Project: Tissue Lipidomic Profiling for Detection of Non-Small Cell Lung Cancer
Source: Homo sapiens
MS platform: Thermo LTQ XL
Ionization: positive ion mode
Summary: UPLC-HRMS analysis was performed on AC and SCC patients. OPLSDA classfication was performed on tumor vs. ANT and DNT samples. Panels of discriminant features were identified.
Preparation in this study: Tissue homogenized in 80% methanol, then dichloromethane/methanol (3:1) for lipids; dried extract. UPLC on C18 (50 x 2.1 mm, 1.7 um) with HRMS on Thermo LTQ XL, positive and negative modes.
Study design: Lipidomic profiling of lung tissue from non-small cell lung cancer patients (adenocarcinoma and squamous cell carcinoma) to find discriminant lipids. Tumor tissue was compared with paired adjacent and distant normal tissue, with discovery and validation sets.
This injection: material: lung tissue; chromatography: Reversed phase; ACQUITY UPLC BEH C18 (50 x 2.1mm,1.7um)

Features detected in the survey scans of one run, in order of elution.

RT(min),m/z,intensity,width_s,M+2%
14.07,688.5985,7.4e5,10,-
14.07,761.6478,5.7e5,12,-
14.07,593.5975,5.5e5,34,-
14.09,536.5761,1.9e6,17,-
14.09,752.6383,1.8e6,53,-
14.09,687.5625,1.8e6,12,-
14.09,179.1429,1.2e6,7,-
14.09,508.5451,7.2e5,38,-
14.09,709.6980,4.8e5,6,-
14.09,760.2183,4.6e5,22,-
14.11,906.7284,1.4e6,15,-
14.11,855.7338,8.0e5,22,-
14.11,1003.7545,5.5e5,5,-
14.13,721.6214,3.0e6,8,-
14.13,685.5516,2.3e6,10,-
14.13,851.6969,2.0e6,10,-
14.13,337.2735,1.7e6,10,-
14.13,720.6966,9.9e5,12,-
14.13,703.5440,9.0e5,35,-
14.13,723.6435,8.6e5,8,-
14.13,701.5248,5.8e5,5,-
14.13,639.5743,5.8e5,17,-
14.15,694.6816,5.1e6,8,10
14.15,668.6543,4.7e6,9,15
14.15,880.7140,3.7e6,11,-
14.15,862.7466,1.3e6,11,-
14.15,757.7015,1.2e6,7,-
14.15,688.5696,9.6e5,10,-
14.15,645.5426,9.5e5,26,-
14.15,971.8020,8.3e5,23,-
14.15,690.6390,8.2e5,15,-
14.15,694.6131,8.2e5,6,-
14.15,861.7390,8.1e5,16,-
14.15,973.8187,8.0e5,17,-
14.15,947.8055,7.7e5,23,-
14.15,599.5034,7.0e5,35,-
14.15,878.7402,6.1e5,19,-
14.15,181.1014,4.6e5,15,-
14.17,904.7585,4.7e6,15,-
14.17,937.7437,2.9e6,13,20
14.17,684.6258,2.8e6,14,-
14.17,674.5838,2.6e6,10,18
14.17,909.7150,2.1e6,15,-
14.17,911.7270,1.6e6,15,-
14.17,667.5264,9.5e5,10,-
14.17,600.6067,8.2e5,19,-
14.17,599.5796,7.2e5,17,-
14.17,945.7873,7.1e5,14,-
14.19,906.7726,4.3e6,15,17
14.21,812.6531,2.6e6,13,-
14.21,786.6347,2.5e6,10,-
14.21,659.4060,1.1e6,19,-
14.21,853.7271,1.1e6,13,-
14.21,925.6866,7.1e5,9,-
14.21,951.7041,5.8e5,12,-
14.21,667.6425,5.3e5,8,-
14.21,859.7244,5.2e5,15,-
14.21,617.5118,4.0e5,8,-
14.23,642.6027,3.9e6,7,-
14.23,607.5657,3.1e6,9,-
14.23,663.5318,2.4e6,8,-
14.23,935.7308,2.1e6,17,-
14.23,888.7642,2.0e6,16,-
14.23,978.7513,1.8e6,10,-
14.23,668.5948,1.5e6,24,-
14.23,591.4960,7.6e5,10,-
14.23,620.5579,5.9e5,16,-
14.23,551.5033,4.4e5,8,-
14.25,806.5535,2.2e6,15,-
14.25,835.6665,1.9e6,12,-
14.25,915.7831,1.4e6,12,-
14.25,879.7430,1.1e6,17,-
14.25,565.5670,9.3e5,24,-
14.25,760.6186,7.2e5,10,-
14.25,643.5265,7.2e5,16,-
14.25,170.1174,5.0e5,12,-
14.25,162.1488,4.4e5,8,-
14.27,893.7200,1.6e6,12,-
14.27,869.7180,1.4e6,13,-
14.27,826.7126,8.2e5,14,-
14.27,832.5680,7.9e5,21,-
14.27,698.2538,7.5e5,30,-
14.27,956.7886,6.7e5,29,-
14.27,266.1725,5.9e5,9,-
14.27,743.6869,5.5e5,5,-
14.27,892.7083,5.3e5,7,-
14.27,423.3064,3.9e5,10,-
14.27,750.5498,3.8e5,9,-
14.29,608.6338,3.8e6,8,-
14.29,619.5271,1.7e6,17,-
14.29,899.7273,1.2e6,13,-
14.29,692.7024,6.3e5,6,-
14.29,796.6291,6.0e5,13,-
14.29,286.3105,4.3e5,15,-
14.31,872.7088,5.6e6,10,19
14.31,846.6933,3.8e6,9,26
14.31,986.7561,2.6e6,8,-
14.31,919.7348,1.7e6,9,-
14.31,832.7300,1.1e6,23,-
14.31,816.5741,6.8e5,31,-
14.31,959.8043,6.3e5,9,-
14.31,927.7755,6.0e5,8,-
14.31,254.2478,3.6e5,10,-
14.33,638.6441,5.7e6,7,11
14.33,846.2921,2.4e6,12,-
14.33,734.7131,1.7e6,8,-
14.33,714.6155,1.0e6,7,-
14.33,917.7198,9.2e5,15,-
14.33,891.7039,9.1e5,13,-
14.35,847.2927,2.2e6,13,34
14.35,912.7671,2.1e6,13,-
14.35,886.7496,2.1e6,16,-
14.35,954.7507,2.0e6,7,-
14.35,898.7238,1.8e6,13,-
14.35,812.5410,7.0e5,36,-
14.36,429.3727,4.7e6,65,-
14.36,740.5222,1.5e6,8,-
14.36,865.7139,9.1e5,9,-
14.36,682.6722,8.3e5,41,-
14.36,784.6646,7.1e5,8,-
14.36,958.8033,6.4e5,26,-
14.36,1004.7651,6.0e5,17,-
14.36,955.8059,5.0e5,8,-
14.38,264.2683,5.6e6,8,-
14.38,614.6229,4.1e6,7,-
14.38,628.3737,1.4e6,39,-
14.38,162.6586,1.2e6,7,-
14.38,308.2947,7.6e5,5,-
14.38,723.7329,7.4e5,7,-
14.38,162.9095,4.9e5,5,-
14.38,602.6234,3.9e5,14,-
14.38,104.1074,3.8e5,5,-
14.40,982.2769,2.3e6,8,29
14.40,980.7645,9.4e5,9,-
14.40,766.5370,7.9e5,12,-
14.40,575.5029,6.7e5,19,-
14.40,690.6752,6.2e5,10,-
14.40,384.3344,5.8e5,13,-
14.40,601.5186,5.8e5,41,-
14.40,1029.7897,5.3e5,6,-
14.40,769.7376,5.0e5,7,-
14.40,1054.8026,4.4e5,9,-
14.40,651.5738,4.4e5,6,-
14.40,109.1015,4.3e5,6,-
14.40,616.6030,3.8e5,9,-
14.40,788.5439,3.6e5,9,-
14.42,830.6627,4.5e6,9,15
14.42,735.7360,2.3e6,8,-
14.42,981.2777,2.2e6,7,-
14.42,980.2774,2.2e6,8,-
14.42,1055.9660,1.4e6,15,-
14.42,361.2736,8.4e5,15,-
14.42,577.5748,5.1e5,14,-
14.44,1028.7868,5.1e5,7,-
14.44,128.0707,4.3e5,27,-
14.46,732.6164,9.1e5,14,-
14.46,712.6811,8.6e5,12,-
14.46,1014.7407,7.1e5,14,-
14.46,862.7479,4.6e5,20,-
14.46,840.7281,3.9e5,6,-
14.48,988.7710,2.0e6,15,-
14.48,1030.7833,1.3e6,7,-
14.48,774.2714,4.5e5,19,-
14.48,614.5716,4.1e5,15,-
14.48,953.7198,3.8e5,10,-
14.48,991.7867,3.8e5,7,-
14.50,622.6487,8.7e5,10,-
14.50,579.5344,7.4e5,10,-
14.50,627.5345,6.2e5,35,-
14.50,959.8083,4.2e5,9,-
14.52,855.7425,8.9e5,12,-
14.52,121.1245,8.4e5,6,-
14.54,675.6448,3.0e6,12,-
14.54,938.7537,1.4e6,9,-
14.54,881.7585,1.1e6,12,-
14.54,957.8236,6.4e5,16,-
14.54,820.6678,4.5e5,33,-
14.54,537.5799,4.0e5,21,-
14.56,921.7506,1.9e6,13,-
14.56,890.7790,1.5e6,16,-
14.56,711.7099,7.1e5,24,-
14.56,884.7448,6.6e5,9,-
14.56,794.5623,5.3e5,107,-
14.56,857.7512,4.9e5,14,-
14.56,645.5427,4.8e5,35,-
14.58,858.7279,1.7e6,10,-
14.58,916.7950,1.7e6,15,-
14.58,895.7359,1.6e6,28,-
14.58,704.6909,7.1e5,10,-
14.58,856.7487,5.4e5,6,-
14.60,832.7137,2.2e6,10,26
14.60,897.7517,1.1e6,18,-
14.60,696.6856,9.9e5,14,-
14.60,931.8096,4.6e5,34,-
14.62,722.7133,1.6e6,9,-
14.62,834.5852,1.1e6,19,-
14.62,840.6819,8.8e5,8,-
14.62,702.6155,6.9e5,9,-
14.64,956.7665,2.5e6,8,-
14.64,914.7807,2.1e6,15,-
14.64,976.7724,1.2e6,8,-
14.64,1032.7984,1.0e6,16,-
14.64,929.7927,7.7e5,15,-
14.64,144.9821,5.1e5,65,-
14.64,785.7337,4.6e5,5,-
14.64,836.6686,4.5e5,22,-
14.65,722.5784,9.7e5,37,-
14.65,871.7363,9.6e5,13,-
14.67,1014.7879,2.2e6,8,-
14.67,920.3110,2.1e6,13,67
14.67,757.6485,1.5e6,37,-
14.67,920.7395,1.0e6,15,-
14.67,955.8077,8.9e5,15,-
14.67,898.7572,7.8e5,19,-
14.67,726.6961,4.5e5,6,-
14.67,604.5381,3.7e5,15,-
14.69,982.7828,4.5e6,9,21
14.69,577.5188,1.3e6,12,-
14.71,636.6652,4.3e6,8,11
14.71,1054.2964,1.7e6,8,93
14.71,874.7239,1.5e6,8,-
14.71,900.7397,8.6e5,11,-
14.71,1030.8055,7.9e5,11,-
14.71,694.7170,5.4e5,6,-
14.71,741.5254,4.7e5,19,-
14.71,1056.8193,3.6e5,9,-
14.73,721.5771,2.1e6,37,-
14.75,667.6781,6.1e5,8,-
14.75,738.6598,5.4e5,14,-
14.75,308.2947,5.1e5,37,-
14.75,718.5374,3.8e5,40,-
14.77,764.6753,6.6e5,16,-
14.79,1020.7967,5.0e5,5,-
14.81,660.6648,4.2e6,7,14
14.81,700.6572,4.2e6,9,13
14.81,1016.8017,1.4e6,19,-
14.81,736.7288,1.3e6,9,-
14.81,1012.7705,6.1e5,6,-
14.81,716.6286,4.5e5,7,-
14.81,942.8090,4.0e5,20,-
14.81,110.0862,3.9e5,6,-
14.83,967.8221,6.4e5,5,-
14.83,1058.8148,5.6e5,7,-
14.83,892.7928,5.0e5,27,-
14.83,864.7628,4.0e5,18,-
14.83,800.7506,3.7e5,5,-
14.85,940.7721,4.3e6,8,16
14.87,740.7114,6.3e5,16,-
14.87,918.8086,4.9e5,48,-
14.89,966.7873,1.3e6,11,-
14.93,863.6907,5.4e6,8,23
14.93,921.7448,3.3e6,8,-
14.93,901.6460,1.6e6,8,27
14.93,907.7296,5.9e5,7,-
14.95,923.7657,1.4e6,12,-
14.95,197.0808,1.2e6,8,-
14.97,1034.8144,4.2e6,8,24
14.97,680.6905,1.1e6,13,-
14.97,868.7382,4.1e5,14,-
14.99,984.7992,4.6e6,8,23
14.99,994.3296,1.5e6,9,76
14.99,1004.8033,7.0e5,11,-
15.01,1128.3155,1.2e6,9,-
15.01,724.7163,9.4e5,22,-
15.01,1042.8181,7.1e5,8,-
15.01,778.6911,7.1e5,21,-
15.02,899.7089,5.5e5,18,-
15.02,732.7222,5.4e5,16,-
15.02,692.6910,3.9e5,11,-
15.04,1010.8139,2.1e6,8,21
15.04,954.7888,4.2e5,9,-
15.04,1058.8323,4.1e5,9,-
15.04,1032.8219,3.7e5,8,-
15.06,694.6127,5.5e5,20,-
15.06,695.6157,4.3e5,7,-
15.10,740.6755,8.3e5,15,-
15.10,799.5171,5.0e5,55,-
15.10,752.6754,4.8e5,23,-
15.10,804.7074,4.8e5,20,-
15.12,766.6911,1.6e6,18,-
15.12,1044.8337,4.8e5,11,-
15.14,1018.8192,3.7e6,9,29
15.16,849.6926,8.6e5,11,-
15.16,894.7551,8.2e5,21,-
15.18,844.7377,2.0e6,13,-
15.18,1062.8444,4.7e5,8,-
15.20,968.8034,2.9e6,8,22
15.20,792.7067,2.1e6,20,-
15.20,818.7219,1.8e6,21,-
15.20,797.6620,8.4e5,19,-
15.20,771.6468,6.3e5,19,-
15.20,706.7073,5.1e5,18,-
15.20,824.6808,4.4e5,19,-
15.20,694.7070,4.1e5,15,-
15.22,994.8192,6.3e5,8,-
15.24,896.7696,5.0e6,16,-
15.24,870.7540,4.1e6,14,-
15.24,901.7244,2.4e6,16,-
15.24,875.7087,2.0e6,13,-
15.24,705.5821,1.2e6,20,-
15.24,1068.3482,9.8e5,8,93
15.24,917.6985,8.8e5,18,-
15.24,891.6827,7.1e5,12,-
15.24,937.7954,6.1e5,15,-
15.24,912.7964,4.0e5,12,-
15.26,700.6265,2.0e6,20,-
15.26,754.6917,9.0e5,18,-
15.26,823.6769,7.5e5,18,-
15.26,911.7803,5.4e5,13,-
15.26,1000.8159,4.6e5,12,-
15.28,920.7698,1.3e6,11,-
15.28,925.7246,6.8e5,7,-
15.28,683.5999,5.3e5,21,-
15.28,738.7321,4.9e5,16,-
15.30,946.7853,5.9e5,8,-
15.32,1012.8293,2.4e6,8,26
15.32,780.7070,1.8e6,19,-
15.32,445.3673,6.5e5,50,-
15.32,798.6653,5.2e5,20,-
15.32,759.6454,4.1e5,19,-
15.32,786.6648,3.9e5,19,-
15.34,708.7242,4.6e5,14,-
15.34,858.7543,4.4e5,13,-
15.36,846.8367,4.2e5,12,-
15.38,806.7226,1.8e6,19,-
15.38,811.6781,7.5e5,18,-
15.38,785.6620,7.1e5,19,-
15.40,832.7386,8.0e5,19,-
15.40,752.7480,5.7e5,18,-
15.40,943.7134,3.7e5,14,-
15.42,146.1651,4.5e5,114,-
15.46,773.6622,8.3e5,15,-
15.46,1144.3669,7.7e5,7,41
15.47,851.7092,3.3e6,13,-
15.47,867.6825,1.2e6,12,32
15.47,1142.3671,6.6e5,7,-
15.47,1075.9131,3.6e5,6,-
15.49,794.7225,3.7e6,15,-
15.49,825.6936,2.1e6,16,-
15.49,768.7073,1.9e6,16,-
15.49,799.6779,1.5e6,19,-
15.49,996.8346,5.6e5,7,-
15.49,815.6516,4.9e5,15,-
15.51,820.7383,5.3e6,16,-
15.51,893.6987,3.9e6,9,30
15.51,913.7964,2.1e6,9,-
15.51,914.8120,1.8e6,9,-
15.51,919.7138,1.8e6,12,25
15.51,976.8163,1.6e6,9,18
15.51,887.7842,9.1e5,18,-
15.51,841.6674,9.1e5,15,-
15.51,1002.8316,6.6e5,8,-
15.53,903.7400,4.7e6,15,-
15.53,601.5189,2.6e6,13,-
15.53,939.8120,1.1e6,10,-
15.53,940.8307,1.0e6,9,-
15.53,627.5345,4.9e5,45,-
15.53,722.7370,3.7e5,7,-
15.55,922.7853,1.7e6,16,-
15.55,927.7406,6.3e5,20,-
15.55,948.8002,5.4e5,16,92
15.57,121.0861,3.9e5,14,-
15.57,734.7383,3.9e5,13,-
15.57,268.1389,3.7e5,72,-
15.61,782.7228,2.5e6,16,-
15.61,788.6805,6.1e5,17,-
15.65,886.7858,8.1e5,20,-
15.65,865.7259,4.8e5,14,-
15.65,736.7534,4.0e5,16,-
15.67,808.7383,3.3e6,15,-
15.67,787.6773,1.1e6,16,-
15.69,813.6926,1.7e6,15,-
15.69,860.7694,1.3e6,16,-
15.69,839.7094,1.2e6,12,-
15.69,829.6680,6.1e5,16,-
15.69,855.6835,5.1e5,10,-
15.71,929.7560,8.0e5,12,-
15.71,370.3550,4.4e5,13,-
15.71,945.7298,3.9e5,7,-
15.73,834.7539,2.6e6,16,-
15.73,924.8004,2.0e6,13,-
15.73,745.5062,3.6e5,100,-
15.75,1051.9154,5.5e5,12,-
15.77,827.7092,2.2e6,15,-
15.77,526.3329,3.8e5,26,-
15.77,549.4876,3.7e5,31,-
15.79,915.8120,2.9e6,8,-
15.79,916.8318,2.7e6,9,22
15.79,869.6988,1.9e6,12,-
15.79,1004.8472,9.3e5,10,-
15.79,575.5031,7.4e5,12,-
15.79,1077.9301,5.5e5,10,-
15.79,523.4718,4.2e5,21,-
15.79,878.7986,3.6e5,7,-
15.80,895.7144,5.7e6,9,23
15.80,905.7559,5.6e6,12,23
15.80,921.7298,2.3e6,10,29
15.80,801.6935,2.1e6,15,20
15.80,978.8319,2.0e6,10,28
15.80,889.8004,1.4e6,15,-
